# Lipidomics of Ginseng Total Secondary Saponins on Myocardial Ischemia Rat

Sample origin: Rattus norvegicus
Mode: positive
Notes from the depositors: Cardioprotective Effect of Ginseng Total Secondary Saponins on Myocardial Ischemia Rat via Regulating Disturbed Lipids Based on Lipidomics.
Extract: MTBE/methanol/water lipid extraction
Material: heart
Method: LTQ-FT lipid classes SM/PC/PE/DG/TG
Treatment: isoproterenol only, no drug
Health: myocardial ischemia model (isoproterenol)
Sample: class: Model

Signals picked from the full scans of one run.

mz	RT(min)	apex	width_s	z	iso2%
496.339	8.10	1.4e6	8	1	2
949.625	8.12	9.4e4	5	1	-
1017.688	8.12	7.0e4	4	1	-
1023.641	8.12	3.1e4	10	-	-
522.342	8.15	3.3e4	6	1	-
454.283	8.15	1.1e4	5	-	-
528.308	8.16	1.6e5	7	-	-
981.593	8.16	3.9e4	8	1	-
522.355	8.18	1.9e6	5	1	2
454.293	8.18	5.5e5	5	1	-
975.641	8.18	1.9e5	5	1	13
907.578	8.18	1.6e5	5	1	-
1043.704	8.18	5.9e4	5	1	-
476.275	8.18	3.7e4	6	-	-
701.493	8.26	2.5e4	15	-	-
481.312	8.27	4.7e4	5	-	-
554.324	8.27	2.9e4	4	-	-
504.309	8.30	1.5e4	13	-	-
904.567	8.33	2.4e4	6	1	-
522.355	8.35	1.2e6	7	1	3
572.371	8.35	2.0e5	7	1	-
442.293	8.35	1.3e5	4	1	-
425.266	8.35	9.2e4	5	-	-
544.337	8.35	8.0e4	8	-	-
946.614	8.35	6.8e4	5	1	-
968.596	8.35	3.1e4	4	-	-
679.511	8.35	2.9e4	12	-	-
447.248	8.35	2.3e4	5	-	-
407.256	8.35	1.7e4	6	-	-
1002.661	8.35	9.8e3	8	-	-
522.342	8.38	3.0e4	6	-	-
954.582	8.38	2.2e4	5	-	-
552.306	8.40	4.4e4	5	-	-
1051.672	8.40	3.7e4	5	1	-
530.324	8.41	6.7e5	5	1	-
1059.641	8.41	7.8e4	4	1	-
482.360	8.41	6.2e4	6	-	-
1001.656	8.41	2.3e4	6	-	-
1009.625	8.43	7.8e4	7	1	-
480.308	8.49	3.7e5	5	1	-
